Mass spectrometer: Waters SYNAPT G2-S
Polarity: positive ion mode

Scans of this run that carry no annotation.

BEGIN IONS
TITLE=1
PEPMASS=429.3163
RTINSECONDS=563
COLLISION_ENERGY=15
140.9203 69
181.9977 74
244.9662 70
250.9073 52
310.8521 100
311.2985 56
315.9593 70
357.0005 85
389.1897 56
END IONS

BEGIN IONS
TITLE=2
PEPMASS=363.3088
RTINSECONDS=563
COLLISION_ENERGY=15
119.0868 52
121.0650 59
168.1485 85
168.8690 56
198.0907 100
223.0437 78
241.9447 70
284.9992 70
303.3600 63
326.2773 52
END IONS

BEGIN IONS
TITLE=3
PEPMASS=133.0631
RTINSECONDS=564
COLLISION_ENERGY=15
101.3443 100
END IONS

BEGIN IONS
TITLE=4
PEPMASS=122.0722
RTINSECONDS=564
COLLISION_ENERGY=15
121.0422 100
END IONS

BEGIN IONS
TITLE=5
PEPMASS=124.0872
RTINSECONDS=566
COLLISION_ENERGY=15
120.3746 100
END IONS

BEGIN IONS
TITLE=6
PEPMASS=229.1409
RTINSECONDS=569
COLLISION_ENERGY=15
106.1138 60
110.0803 55
110.9773 62
111.9505 57
125.9520 62
126.9854 55
134.9376 60
145.8940 100
151.8903 78
151.9845 67
170.8412 98
175.0218 57
191.2155 57
193.0126 86
199.1060 67
213.8519 74
218.7479 76
218.9037 83
END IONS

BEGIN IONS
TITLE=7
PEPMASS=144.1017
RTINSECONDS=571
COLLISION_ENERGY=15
124.6382 100
END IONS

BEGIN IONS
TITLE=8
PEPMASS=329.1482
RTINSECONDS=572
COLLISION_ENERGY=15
140.9022 49
160.9720 47
247.0860 100
250.8293 42
END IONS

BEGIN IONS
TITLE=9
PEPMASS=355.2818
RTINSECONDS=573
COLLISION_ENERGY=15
132.0534 27
133.1320 35
134.9864 29
145.0494 27
161.1830 29
182.8722 31
195.0977 30
196.0415 39
213.7548 34
217.0817 35
224.0600 29
255.8691 31
261.1827 43
261.8909 30
284.9472 24
347.3298 46
350.9088 34
355.2810 100
END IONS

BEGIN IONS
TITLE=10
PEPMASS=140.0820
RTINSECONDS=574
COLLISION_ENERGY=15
122.0729 100
123.6830 85
END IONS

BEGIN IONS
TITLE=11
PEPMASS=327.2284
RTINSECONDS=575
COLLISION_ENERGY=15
151.0658 34
152.8739 41
154.0631 37
163.0308 100
202.0945 34
215.8244 34
318.7318 61
END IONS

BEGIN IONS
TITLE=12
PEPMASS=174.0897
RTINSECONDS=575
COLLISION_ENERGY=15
121.0756 100
132.0803 32
133.0623 50
134.0556 52
135.0644 74
149.0856 46
END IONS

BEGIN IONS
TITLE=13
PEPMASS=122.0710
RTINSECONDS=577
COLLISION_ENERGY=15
102.0223 78
109.0300 44
111.8532 42
114.1112 61
117.1212 100
END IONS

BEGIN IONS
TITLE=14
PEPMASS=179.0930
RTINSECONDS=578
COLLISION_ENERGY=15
123.1644 46
136.0213 83
136.1004 48
137.0866 100
140.0475 34
151.1053 37
END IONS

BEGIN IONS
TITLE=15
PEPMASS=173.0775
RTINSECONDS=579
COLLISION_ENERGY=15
120.0532 64
131.0672 51
132.0538 53
133.0663 95
134.0962 59
134.1007 100
173.0766 88
END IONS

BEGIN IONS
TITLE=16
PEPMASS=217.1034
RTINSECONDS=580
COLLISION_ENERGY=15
100.9395 30
109.1024 38
133.9291 100
150.0342 28
157.0619 28
159.0817 28
200.7685 38
END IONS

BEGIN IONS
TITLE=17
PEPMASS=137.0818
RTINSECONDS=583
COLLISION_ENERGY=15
109.0793 77
110.0643 41
122.0665 22
122.0703 76
123.0418 100
123.0794 49
END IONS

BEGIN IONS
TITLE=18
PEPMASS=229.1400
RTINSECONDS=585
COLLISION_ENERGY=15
108.0547 54
118.8737 64
123.0556 39
129.1367 39
134.0572 52
146.1640 55
150.9387 54
156.0743 48
157.0893 42
163.8095 42
164.1492 36
166.1977 49
167.9009 54
182.9046 46
190.0070 46
193.8461 76
220.8557 51
229.1387 100
END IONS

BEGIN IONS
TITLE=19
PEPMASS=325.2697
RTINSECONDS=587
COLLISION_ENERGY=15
117.9079 54
125.8940 51
176.0450 56
188.2366 75
195.1962 67
212.9720 100
221.9836 65
229.1041 67
229.9851 96
235.1163 63
237.7989 86
279.1050 58
286.7423 67
292.0949 74
307.2181 61
307.3114 51
312.0804 58
312.3350 60
END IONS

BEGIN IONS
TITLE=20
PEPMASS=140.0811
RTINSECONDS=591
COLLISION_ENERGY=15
100.9577 74
122.0730 100
123.4327 79
END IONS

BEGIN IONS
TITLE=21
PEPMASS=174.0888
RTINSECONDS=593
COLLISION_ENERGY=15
110.0689 73
122.0465 70
133.0639 73
136.0621 100
147.0818 42
END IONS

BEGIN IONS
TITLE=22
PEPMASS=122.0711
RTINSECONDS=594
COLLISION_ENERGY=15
102.0994 51
102.8739 47
107.0722 89
108.0311 100
108.0672 69
112.1157 57
112.9480 46
117.0126 66
119.1414 54
END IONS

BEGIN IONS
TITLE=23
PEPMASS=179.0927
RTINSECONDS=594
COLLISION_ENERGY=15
122.0589 44
135.0542 36
136.0213 43
137.0798 100
144.8833 56
END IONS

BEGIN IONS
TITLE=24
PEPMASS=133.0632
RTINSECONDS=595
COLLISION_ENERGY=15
133.0602 100
END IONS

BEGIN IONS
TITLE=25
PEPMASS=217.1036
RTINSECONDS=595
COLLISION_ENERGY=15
117.0707 66
135.0756 100
162.1070 36
174.0544 28
END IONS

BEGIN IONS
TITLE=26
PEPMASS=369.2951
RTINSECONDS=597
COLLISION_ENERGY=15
121.0610 36
149.9838 36
164.0390 36
213.2511 55
225.8175 41
232.9829 44
241.7347 39
251.7725 45
254.0131 43
257.0645 47
302.1110 43
310.0478 40
312.7954 40
320.2538 38
333.8531 38
355.8188 44
363.2987 53
369.2945 100
END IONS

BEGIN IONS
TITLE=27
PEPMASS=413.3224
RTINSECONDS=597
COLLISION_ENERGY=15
107.0662 16
127.1591 23
164.8499 47
171.1642 44
192.8783 42
241.9122 18
252.0274 22
297.0339 15
327.0921 21
349.2477 45
350.3282 23
397.4465 19
403.1155 18
413.3217 100
END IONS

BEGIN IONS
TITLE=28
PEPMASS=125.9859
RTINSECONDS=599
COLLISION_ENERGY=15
125.0786 100
END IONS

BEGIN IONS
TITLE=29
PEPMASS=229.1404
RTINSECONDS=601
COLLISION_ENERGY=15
113.1191 53
128.9357 58
130.8785 42
163.0971 50
169.1144 50
170.0823 44
183.0850 78
203.1265 67
229.1392 100
END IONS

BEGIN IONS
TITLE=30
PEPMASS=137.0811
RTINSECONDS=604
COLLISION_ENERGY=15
113.0229 100
121.0738 73
122.0734 69
END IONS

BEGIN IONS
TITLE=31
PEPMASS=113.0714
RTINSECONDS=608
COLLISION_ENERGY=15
103.4116 100
END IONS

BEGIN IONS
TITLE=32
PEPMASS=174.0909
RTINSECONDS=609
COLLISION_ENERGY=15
101.0217 50
104.0494 71
116.0492 50
136.0889 100
159.0692 53
END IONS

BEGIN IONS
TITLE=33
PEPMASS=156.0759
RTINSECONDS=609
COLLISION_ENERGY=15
117.7737 100
END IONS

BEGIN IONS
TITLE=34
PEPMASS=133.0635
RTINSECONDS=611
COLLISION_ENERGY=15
121.8198 49
133.0639 100
END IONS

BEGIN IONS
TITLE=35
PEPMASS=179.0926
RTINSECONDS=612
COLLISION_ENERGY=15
121.0288 52
122.0601 100
135.0132 54
137.0786 64
END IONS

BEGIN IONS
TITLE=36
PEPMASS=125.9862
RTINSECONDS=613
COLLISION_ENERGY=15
102.0801 79
103.8903 100
116.0830 85
117.0270 82
118.1153 75
123.9365 54
END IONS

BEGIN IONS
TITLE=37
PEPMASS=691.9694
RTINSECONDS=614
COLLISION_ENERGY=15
121.8677 77
197.2134 77
231.2116 65
232.7999 59
268.1445 68
273.2050 79
302.8660 94
310.7526 68
316.1112 70
347.2556 66
367.1010 86
376.6542 62
410.6516 83
444.9897 76
526.4779 66
583.0982 61
589.0869 89
656.1270 100
END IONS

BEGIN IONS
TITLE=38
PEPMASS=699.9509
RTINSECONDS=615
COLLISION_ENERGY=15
135.0013 42
188.0089 42
217.8376 52
217.8466 41
219.0632 34
248.7843 42
367.8751 49
398.2502 62
412.8119 34
436.9265 54
438.8080 38
452.6630 100
459.0493 38
517.2593 41
523.5235 48
619.6866 47
640.4961 39
659.2784 39
END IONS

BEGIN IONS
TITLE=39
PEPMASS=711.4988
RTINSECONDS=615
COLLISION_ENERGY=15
133.0856 78
166.0840 54
174.9395 51
218.0456 100
221.9313 51
268.9322 63
327.0349 76
339.2839 73
372.3111 51
462.6814 90
520.5551 56
525.2651 78
573.6993 68
631.1292 61
657.8415 83
665.3570 85
672.4341 59
680.3928 95
END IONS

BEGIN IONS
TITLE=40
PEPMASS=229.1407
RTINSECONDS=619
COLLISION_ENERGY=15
159.1171 50
162.9102 70
168.1013 72
172.9098 100
174.1276 39
192.0490 50
199.1109 37
201.9283 30
220.1225 48
220.7534 35
227.2839 35
229.1400 33
END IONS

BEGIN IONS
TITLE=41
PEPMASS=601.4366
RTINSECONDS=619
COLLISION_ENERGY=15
106.9529 42
174.9416 48
180.8650 46
209.1150 42
225.0392 46
285.2452 69
305.7888 40
320.0247 71
329.9544 67
357.4135 42
377.7790 88
402.2404 54
465.3918 38
475.2630 100
480.8002 96
481.2028 38
533.2825 44
587.4150 40
END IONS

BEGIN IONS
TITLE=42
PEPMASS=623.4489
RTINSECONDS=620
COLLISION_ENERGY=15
129.9565 22
216.8393 39
228.9309 28
269.1854 45
293.1375 32
317.8276 43
352.8940 28
369.2228 41
370.2619 31
431.0862 28
458.8339 51
488.7688 24
494.5987 27
547.1796 26
575.9911 88
586.3831 100
617.8401 24
620.8464 30
END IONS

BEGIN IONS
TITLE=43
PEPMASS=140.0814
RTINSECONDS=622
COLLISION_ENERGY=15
121.2454 38
122.0710 50
127.9135 100
END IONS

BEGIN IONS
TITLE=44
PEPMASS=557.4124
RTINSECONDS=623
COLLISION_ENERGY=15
116.8704 67
148.9594 100
214.1160 37
218.9695 43
253.9118 37
309.9883 35
333.8866 37
352.3290 47
384.4101 37
385.7546 27
406.0834 41
433.4793 45
475.2910 69
490.2413 27
490.4566 49
498.9390 57
505.3809 75
553.3116 33
END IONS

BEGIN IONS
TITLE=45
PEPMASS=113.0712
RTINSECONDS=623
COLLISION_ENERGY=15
113.0719 100
END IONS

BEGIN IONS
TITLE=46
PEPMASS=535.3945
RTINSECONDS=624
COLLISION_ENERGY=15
215.1267 43
228.2694 84
232.8946 70
288.8622 70
311.0855 59
316.9940 46
324.2532 68
350.0232 41
359.2331 41
361.2929 100
492.1801 59
529.1870 73
END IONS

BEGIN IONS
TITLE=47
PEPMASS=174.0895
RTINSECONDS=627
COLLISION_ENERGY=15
107.0451 36
134.0612 83
134.0964 55
134.1391 100
136.0265 40
159.0650 52
END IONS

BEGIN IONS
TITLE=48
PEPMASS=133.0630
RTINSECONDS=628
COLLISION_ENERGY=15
104.9727 71
105.0444 74
106.0413 44
106.9977 52
107.1419 45
109.1081 61
122.8798 39
124.0136 58
125.9258 55
126.1212 100
127.9698 42
130.8931 76
END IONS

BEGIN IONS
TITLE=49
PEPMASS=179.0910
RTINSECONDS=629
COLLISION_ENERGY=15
120.3220 73
136.0724 73
137.2963 73
148.0896 59
164.0399 100
END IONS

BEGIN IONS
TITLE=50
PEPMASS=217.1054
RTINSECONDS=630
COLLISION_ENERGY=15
102.0620 65
102.0773 63
105.9485 63
119.0494 83
129.8929 63
138.0501 78
142.8575 71
145.9272 90
148.8912 95
148.9205 73
151.0779 59
156.1403 71
159.1092 88
159.2040 68
161.8088 95
171.1180 90
175.0968 100
177.8970 63
END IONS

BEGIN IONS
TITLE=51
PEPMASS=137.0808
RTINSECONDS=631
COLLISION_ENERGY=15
111.0791 70
114.8683 87
118.8352 100
131.9395 74
137.0812 74
END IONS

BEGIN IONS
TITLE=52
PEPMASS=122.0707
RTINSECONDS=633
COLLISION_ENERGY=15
101.8488 67
101.8657 67
101.9085 79
101.9534 73
102.0068 55
105.9633 61
115.0714 91
115.8806 70
117.9472 48
118.9461 67
119.0916 100
END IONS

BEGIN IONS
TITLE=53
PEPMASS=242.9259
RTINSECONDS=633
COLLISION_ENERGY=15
146.9915 68
160.0726 73
186.1011 100
214.1165 86
226.0288 82
226.1669 91
228.1151 100
END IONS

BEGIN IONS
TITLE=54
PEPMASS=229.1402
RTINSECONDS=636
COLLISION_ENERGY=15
103.9830 35
105.0734 61
146.0957 32
174.1265 27
198.0552 24
226.0770 100
229.1395 29
END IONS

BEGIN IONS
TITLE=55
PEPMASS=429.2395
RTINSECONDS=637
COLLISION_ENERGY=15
167.0726 53
223.0827 35
224.9544 40
226.9535 40
250.9955 100
255.2845 77
309.3133 46
312.3071 35
332.0763 70
420.6812 28
END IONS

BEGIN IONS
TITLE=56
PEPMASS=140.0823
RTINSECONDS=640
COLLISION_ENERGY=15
122.0714 68
124.0494 68
126.2013 100
END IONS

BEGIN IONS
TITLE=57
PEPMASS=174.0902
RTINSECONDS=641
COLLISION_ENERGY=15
110.1079 49
118.0718 84
119.0481 51
121.0369 93
122.1036 60
123.9137 51
128.8543 44
129.9070 72
130.9578 100
132.0424 58
133.0646 88
134.1347 81
141.8561 49
157.9497 53
158.0353 49
160.9833 53
162.9000 46
170.7897 63
END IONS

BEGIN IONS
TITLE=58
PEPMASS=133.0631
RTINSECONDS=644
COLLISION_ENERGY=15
111.0549 71
112.1169 100
118.0600 95
130.1646 90
END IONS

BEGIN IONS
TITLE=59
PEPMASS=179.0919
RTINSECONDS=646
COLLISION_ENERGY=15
135.8663 92
153.0019 100
164.0401 73
175.1428 87
END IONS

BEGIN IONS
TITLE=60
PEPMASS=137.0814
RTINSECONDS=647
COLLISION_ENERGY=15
101.0214 23
102.1315 23
102.9926 34
106.0847 25
112.9709 61
121.0902 39
122.8498 48
123.9668 39
125.0396 56
134.9468 100
END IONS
